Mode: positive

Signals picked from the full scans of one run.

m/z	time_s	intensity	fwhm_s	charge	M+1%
142.968	445	8.1e0	4	-	-
139.991	445	1.7e1	3	-	-
112.956	445	9.1e0	5	-	-
145.969	445	5.1e0	5	-	-
115.968	446	1.4e1	10	-	-
130.971	446	3.9e1	33	-	-
100.014	446	7.0e0	3	-	-
149.958	446	6.1e0	4	-	-
156.967	446	6.1e0	7	-	-
149.027	446	5.1e0	5	-	-
111.520	448	7.4e0	7	-	-
169.976	448	1.4e1	6	-	-
117.967	448	8.1e0	3	-	-
145.946	449	1.3e1	8	-	-
101.071	449	4.1e0	4	-	-
201.014	450	2.7e1	14	-	-
186.960	450	2.6e1	6	-	-
125.972	450	6.8e0	6	-	-
110.523	451	4.1e0	4	-	-
112.515	451	6.1e0	3	-	-
111.988	452	2.1e1	7	-	-
139.984	452	1.6e1	4	-	-
213.153	452	3.0e1	4	-	-
376.310	453	3.6e1	3	-	-
177.133	453	2.9e1	4	-	-
389.175	453	1.7e1	4	-	-
388.178	453	9.0e0	4	-	-
278.228	453	2.8e1	4	-	-
718.413	453	1.4e1	2	-	-
685.438	453	1.0e1	2	-	-
612.314	454	1.7e1	4	-	-
367.157	454	1.6e1	4	-	-
101.067	454	5.1e0	4	-	-
283.253	454	4.1e0	5	-	-
185.992	455	1.3e1	3	-	-
186.963	456	3.3e1	5	-	-
182.988	456	2.5e1	12	-	-
323.097	456	1.3e1	4	-	-
376.299	456	1.4e1	3	-	-
159.971	456	8.5e0	3	-	-
155.004	457	3.5e1	9	-	-
363.303	457	6.6e0	4	-	-
119.088	458	1.5e1	9	-	-
368.009	458	4.1e0	4	-	-
135.117	459	2.3e1	5	-	-
213.149	459	1.3e1	6	-	-
603.321	459	1.1e1	5	-	-
121.103	459	1.1e1	4	-	-
114.971	459	6.1e0	7	-	-
198.166	459	1.0e1	4	-	-
388.161	460	6.1e0	4	-	-
105.072	461	9.2e0	5	-	-
100.012	461	5.1e0	3	-	-
280.101	463	1.0e1	5	-	-
271.092	464	2.9e1	4	-	-
143.966	464	1.1e1	7	-	-
115.969	464	1.6e1	5	-	-
114.976	465	7.5e0	3	-	-
186.964	466	3.3e1	15	-	-
309.114	466	6.1e0	3	-	-
270.074	466	4.1e0	3	-	-
112.520	466	4.1e0	4	-	-
102.096	467	2.0e1	27	-	-
187.965	468	4.1e0	6	-	-
113.017	470	8.1e0	13	-	-
111.989	470	2.0e1	14	-	-
138.971	471	5.5e0	3	-	-
506.293	471	7.1e0	4	-	-
101.073	472	4.1e0	6	-	-
112.017	472	3.7e1	11	-	-
115.972	473	1.5e1	11	-	-
302.265	473	8.4e0	4	-	-
738.184	473	4.1e0	2	-	-
130.972	473	4.0e1	11	-	-
531.298	473	2.4e1	6	-	-
182.988	473	1.8e1	5	-	-
301.256	474	3.4e1	4	-	-
636.241	474	1.0e1	5	-	-
139.965	474	7.7e0	4	-	-
185.988	474	1.7e1	8	-	-
638.234	475	3.3e1	10	1	61
143.960	475	1.4e1	6	-	-
102.092	476	1.8e1	4	-	-
169.977	476	1.5e1	6	-	-
159.973	476	1.1e1	3	-	-
111.521	476	1.0e1	6	-	-
100.013	476	5.1e0	4	-	-
155.005	477	3.3e1	5	-	-
155.000	477	3.4e1	8	-	-
241.887	478	1.3e1	8	-	-
139.988	478	1.2e1	5	-	-
567.326	479	4.0e1	6	-	-
182.991	479	2.8e1	5	-	-
283.240	479	1.3e1	6	-	-
186.960	480	3.3e1	6	-	-
100.512	480	1.6e1	18	-	-
117.955	480	1.3e1	5	-	-
114.975	481	9.7e0	15	-	-
110.021	482	2.5e1	46	-	-
111.522	482	1.3e1	8	-	-
